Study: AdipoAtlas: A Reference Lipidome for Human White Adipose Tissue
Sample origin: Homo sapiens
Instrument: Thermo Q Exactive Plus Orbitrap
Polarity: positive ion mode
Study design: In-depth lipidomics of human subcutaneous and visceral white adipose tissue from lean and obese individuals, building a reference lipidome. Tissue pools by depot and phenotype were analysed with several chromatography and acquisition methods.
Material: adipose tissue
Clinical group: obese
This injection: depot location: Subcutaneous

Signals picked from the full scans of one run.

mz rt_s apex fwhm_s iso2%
388.242 74 5.7e5 12 -
238.178 75 8.8e5 10 -
225.160 75 8.1e5 11 -
211.169 75 6.4e5 10 -
280.227 75 6.0e5 12 -
183.102 76 3.5e6 9 -
200.128 76 2.2e6 10 -
291.236 76 2.1e6 11 -
165.102 76 1.9e6 10 -
227.128 76 8.9e5 9 -
198.149 76 6.0e5 9 -
195.138 76 5.2e5 26 -
213.149 76 5.2e5 21 -
211.054 76 3.6e6 9 -
187.065 76 1.5e6 12 -
121.065 76 1.0e6 9 -
214.085 76 7.0e5 8 -
326.085 77 2.3e6 8 -
139.112 77 6.4e5 25 -
216.196 77 2.3e6 9 -
252.217 77 2.3e6 7 -
179.027 77 2.1e6 11 -
219.174 77 2.0e6 16 -
145.122 77 1.5e6 8 -
247.051 77 1.1e6 11 -
328.082 77 6.4e5 9 -
498.804 78 5.4e5 10 -
266.173 79 9.3e5 10 -
171.149 80 1.1e6 17 -
226.180 80 4.0e6 10 -
207.075 80 3.5e6 4 -
244.191 81 4.4e6 10 -
214.085 81 6.5e5 3 -
289.248 81 7.3e5 9 -
328.017 82 9.3e5 8 -
214.084 82 6.8e5 5 -
164.040 84 2.4e6 9 6
267.001 84 1.4e6 21 -
306.243 84 1.0e6 13 -
197.038 84 5.2e5 9 -
264.232 85 1.2e6 18 -
473.071 85 1.0e6 8 7
239.085 85 9.8e5 11 -
471.073 85 2.3e6 8 -
125.986 86 1.5e6 53 -
214.084 87 7.3e5 7 -
268.999 87 6.5e5 21 -
166.086 87 5.9e5 8 -
227.128 87 5.9e5 19 -
277.128 87 5.2e5 16 -
214.180 87 3.1e6 16 -
236.162 87 7.8e5 14 -
246.243 87 6.4e5 11 -
441.788 88 1.3e6 15 -
239.128 89 1.6e6 14 -
190.126 89 7.4e5 11 -
214.105 90 5.1e5 4 -
442.290 91 7.7e5 15 -
294.861 91 5.7e5 13 -
261.110 91 6.5e5 13 -
214.084 92 6.8e5 11 -
175.148 92 5.8e5 19 -
163.075 93 1.8e6 13 -
310.026 93 1.3e6 20 -
193.159 93 1.2e6 20 -
251.162 93 8.5e5 11 -
213.102 93 3.6e6 14 -
211.169 94 1.1e6 22 -
219.095 94 1.7e6 11 -
149.023 96 2.4e6 16 -
299.121 96 4.3e6 12 4
308.028 96 3.2e6 20 -
223.096 96 8.6e5 18 -
250.178 99 5.4e6 18 -
266.152 99 1.2e6 19 -
331.217 99 5.4e5 10 -
146.980 100 3.6e6 18 -
251.181 101 7.8e5 17 -
229.199 102 2.9e6 18 -
273.254 102 2.2e6 18 -
100.076 103 5.8e6 26 -
406.203 103 9.0e5 27 -
146.980 104 4.3e6 38 -
167.013 104 1.1e6 71 -
199.189 104 1.4e6 85 -
214.084 104 6.8e5 8 -
271.063 105 5.5e5 12 -
216.085 107 4.8e6 9 -
355.213 107 7.2e5 13 -
214.084 107 6.8e5 10 -
235.190 108 1.4e6 12 -
252.217 108 6.5e5 11 -
263.121 111 6.7e5 12 -
226.123 114 2.5e6 13 -
214.084 114 6.7e5 9 -
225.196 116 2.0e6 11 -
240.196 116 6.4e5 16 -
295.101 116 5.7e5 12 -
177.055 117 1.4e6 20 -
103.956 118 1.2e6 64 -
